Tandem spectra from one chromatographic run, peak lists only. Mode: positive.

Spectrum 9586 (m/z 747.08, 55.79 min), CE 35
<peaks>
733.81   0.15
729.25   0.42
728.36   1.00
702.61   0.15
687.74   0.08
651.01   0.14
648.58   0.06
634.35   0.37
583.96   0.21
556.46   0.24
555.27   0.12
536.53   0.07
499.74   0.15
388.09   0.72
359.14   0.22
271.34   0.23
261.17   0.10
</peaks>

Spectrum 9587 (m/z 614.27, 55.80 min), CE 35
<peaks>
597.00   0.84
596.04   1.00
593.64   0.36
591.96   0.26
578.90   0.44
578.00   0.22
573.00   0.53
555.13   0.58
553.70   0.24
533.91   0.51
509.52   0.28
488.05   0.27
455.17   0.23
417.98   0.22
409.37   0.21
387.96   0.30
286.23   0.20
277.36   0.21
</peaks>

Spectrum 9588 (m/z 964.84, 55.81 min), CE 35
<peaks>
948.04   0.13
941.11   0.17
934.57   0.41
921.11   0.81
906.22   1.00
867.91   0.89
811.39   0.47
784.97   0.13
773.18   0.14
650.57   0.11
575.12   0.05
365.89   0.15
</peaks>

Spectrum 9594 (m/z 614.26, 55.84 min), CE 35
<peaks>
597.22   0.60
596.36   0.81
577.46   0.45
568.92   1.00
567.14   0.43
553.49   0.32
552.25   0.31
479.87   0.38
478.51   0.48
471.70   0.74
470.40   0.30
453.40   0.39
452.44   0.29
438.98   0.66
393.93   0.27
369.45   0.52
340.27   0.27
322.48   0.29
</peaks>

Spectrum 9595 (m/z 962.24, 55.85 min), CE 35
<peaks>
915.23   0.24
906.60   0.51
851.45   0.51
827.15   0.46
808.95   0.16
802.52   1.00
799.62   0.15
765.24   0.05
644.41   0.38
577.36   0.09
447.14   0.20
</peaks>

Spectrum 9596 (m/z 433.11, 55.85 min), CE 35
<peaks>
271.07   1.00
</peaks>

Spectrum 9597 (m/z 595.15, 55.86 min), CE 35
<peaks>
585.40   0.41
580.96   0.09
577.44   0.44
559.41   0.12
551.07   0.12
537.32   0.14
521.95   0.07
491.75   0.27
432.78   0.19
413.28   0.07
387.01   0.09
349.14   0.06
328.99   0.18
309.00   0.70
291.11   0.11
287.14   1.00
271.21   0.10
232.07   0.08
</peaks>

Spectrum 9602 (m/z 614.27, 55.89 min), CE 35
<peaks>
597.02   0.78
593.99   0.35
578.97   0.31
553.52   1.00
544.94   0.27
526.90   0.28
524.65   0.27
523.13   0.21
518.99   0.42
461.57   0.26
458.79   0.33
453.47   0.22
439.12   0.41
416.57   0.20
367.87   0.19
271.33   0.61
264.30   0.22
213.44   0.22
</peaks>

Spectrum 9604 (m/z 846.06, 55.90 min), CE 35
<peaks>
828.14   0.79
827.43   1.00
810.56   0.54
809.77   0.45
798.08   0.65
779.15   0.90
693.01   0.45
648.18   0.20
633.49   0.48
598.23   0.35
578.51   0.25
543.03   0.38
533.31   0.56
512.45   0.30
487.07   0.33
440.27   0.58
399.01   0.20
368.70   0.42
</peaks>

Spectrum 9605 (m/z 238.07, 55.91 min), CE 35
<peaks>
220.98   0.04
220.05   0.48
209.95   0.17
208.03   0.07
196.01   0.17
193.04   0.04
192.03   0.58
169.90   0.76
141.91   1.00
108.91   0.03
</peaks>

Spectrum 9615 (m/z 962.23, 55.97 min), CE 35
<peaks>
945.90   0.52
942.75   1.00
930.34   0.70
926.21   0.29
875.10   0.46
869.36   0.58
856.03   0.33
819.86   0.45
804.15   0.36
794.34   0.46
781.47   0.53
769.67   0.19
762.57   0.29
711.12   0.41
683.36   0.27
655.95   0.40
653.22   0.54
463.04   0.38
</peaks>

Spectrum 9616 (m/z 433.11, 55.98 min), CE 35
<peaks>
271.07   1.00
</peaks>

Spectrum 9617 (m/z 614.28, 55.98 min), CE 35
<peaks>
614.65   0.33
600.62   0.50
596.06   0.84
576.29   0.93
555.28   1.00
519.15   0.37
506.29   0.38
499.44   0.60
470.48   0.82
468.27   0.74
462.10   0.61
455.96   0.52
443.99   0.28
433.75   0.66
420.34   0.30
417.03   0.54
333.45   0.53
240.60   0.41
</peaks>

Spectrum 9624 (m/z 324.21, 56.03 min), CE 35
<peaks>
268.13   1.00
212.03   0.04
</peaks>

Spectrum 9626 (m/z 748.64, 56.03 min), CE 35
<peaks>
730.22   0.72
703.97   0.44
699.77   1.00
690.57   0.33
675.77   0.45
674.42   0.20
671.11   0.31
605.16   0.45
557.24   0.38
555.94   0.40
547.01   0.17
394.36   0.29
387.44   0.16
373.13   0.15
327.20   0.27
325.93   0.20
277.02   0.21
225.28   0.12
</peaks>

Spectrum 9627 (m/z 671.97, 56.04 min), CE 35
<peaks>
653.61   0.43
642.37   0.31
636.31   0.77
635.44   0.17
630.64   0.29
626.89   0.25
624.26   0.24
623.29   0.36
611.60   0.26
594.54   0.18
573.33   0.22
560.20   0.18
553.93   0.17
510.26   0.17
509.59   1.00
468.34   0.20
387.13   0.20
297.27   0.18
</peaks>

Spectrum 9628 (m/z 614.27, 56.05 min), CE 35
<peaks>
605.35   0.21
602.07   0.12
597.30   0.34
596.69   0.17
596.03   0.39
582.37   0.13
578.01   0.21
572.88   0.22
560.98   0.23
555.37   0.40
548.10   0.55
526.27   0.14
524.33   0.35
453.47   0.12
438.50   0.71
420.24   1.00
387.35   0.29
384.35   0.18
</peaks>

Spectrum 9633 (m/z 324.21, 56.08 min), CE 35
<peaks>
268.15   1.00
</peaks>

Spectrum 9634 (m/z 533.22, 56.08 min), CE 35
<peaks>
515.11   0.74
497.24   0.44
479.31   0.14
448.51   0.16
445.22   0.12
419.93   0.12
387.11   0.54
371.08   1.00
365.09   0.12
353.16   0.65
335.06   0.45
317.22   0.21
309.23   0.13
295.93   0.10
279.10   0.09
266.36   0.09
225.28   0.25
218.97   0.11
</peaks>

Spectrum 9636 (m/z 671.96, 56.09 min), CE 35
<peaks>
656.23   0.46
654.21   0.65
653.55   1.00
639.04   0.91
636.39   0.84
627.23   0.57
625.15   0.45
623.95   0.39
622.46   0.52
621.39   0.65
597.47   0.55
573.18   0.75
571.94   0.88
551.42   0.44
534.40   0.46
510.23   0.42
491.19   0.41
416.86   0.44
</peaks>

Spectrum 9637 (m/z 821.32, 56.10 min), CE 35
<peaks>
802.42   0.04
789.10   0.14
766.83   0.04
669.27   0.04
659.09   1.00
627.12   0.46
303.21   0.07
301.14   0.04
281.35   0.04
</peaks>

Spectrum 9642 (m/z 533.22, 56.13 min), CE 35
<peaks>
533.27   0.06
517.77   0.06
515.22   0.43
497.20   0.43
479.22   0.07
478.58   0.06
461.04   0.10
449.29   0.08
387.12   0.35
371.11   1.00
369.14   0.11
363.12   0.11
353.08   0.38
335.19   0.08
291.06   0.14
267.09   0.07
225.10   0.26
219.15   0.07
</peaks>

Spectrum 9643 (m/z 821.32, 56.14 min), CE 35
<peaks>
803.36   0.11
794.38   0.04
789.61   0.05
788.95   0.13
771.47   0.04
769.05   0.04
740.56   0.04
690.90   0.04
659.25   1.00
658.41   0.11
627.12   0.49
437.30   0.03
303.23   0.10
285.28   0.04
</peaks>

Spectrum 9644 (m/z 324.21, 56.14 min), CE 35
<peaks>
268.16   1.00
212.08   0.03
</peaks>

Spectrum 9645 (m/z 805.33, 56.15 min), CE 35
<peaks>
773.38   1.00
755.41   0.03
643.24   0.84
611.24   0.55
287.26   0.03
</peaks>

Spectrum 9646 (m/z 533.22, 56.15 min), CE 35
<peaks>
516.04   0.69
498.83   0.51
498.08   1.00
480.34   0.38
452.47   0.28
449.44   0.21
401.27   0.21
395.22   0.33
388.05   0.59
385.13   0.19
372.16   0.75
371.22   0.53
364.44   0.29
360.44   0.20
353.97   0.39
353.03   0.26
225.17   0.17
220.51   0.22
</peaks>

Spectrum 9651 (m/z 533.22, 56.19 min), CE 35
<peaks>
516.07   0.05
515.03   0.48
497.17   0.42
479.21   0.21
401.23   0.11
386.92   0.50
381.09   0.11
371.05   1.00
369.31   0.08
353.16   0.43
345.20   0.08
335.10   0.18
316.98   0.12
291.11   0.17
273.43   0.06
267.07   0.11
225.17   0.20
219.00   0.09
</peaks>

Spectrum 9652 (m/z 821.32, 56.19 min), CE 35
<peaks>
803.54   0.06
802.93   0.04
789.24   0.20
659.10   1.00
641.41   0.05
627.34   0.28
583.24   0.06
303.28   0.10
</peaks>

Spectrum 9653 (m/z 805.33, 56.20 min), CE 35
<peaks>
773.42   1.00
772.60   0.12
643.31   0.77
642.56   0.08
611.32   0.53
</peaks>

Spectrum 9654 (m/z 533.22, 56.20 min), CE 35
<peaks>
525.34   0.27
516.25   0.24
505.83   0.22
498.26   0.40
484.35   0.13
480.12   0.23
462.59   0.18
460.75   0.21
388.15   0.79
387.40   0.30
372.21   1.00
371.13   0.22
354.29   0.24
353.15   0.18
336.09   0.16
287.16   0.22
268.07   0.11
261.90   0.11
</peaks>

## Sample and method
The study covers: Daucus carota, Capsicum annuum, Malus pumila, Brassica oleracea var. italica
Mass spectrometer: LTQ-FT (Thermo Fisher Scientific)
Run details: organism: Fragaria x ananassa; isolate: KDRI2022_SE62_KP015; tissue: fruit
Project: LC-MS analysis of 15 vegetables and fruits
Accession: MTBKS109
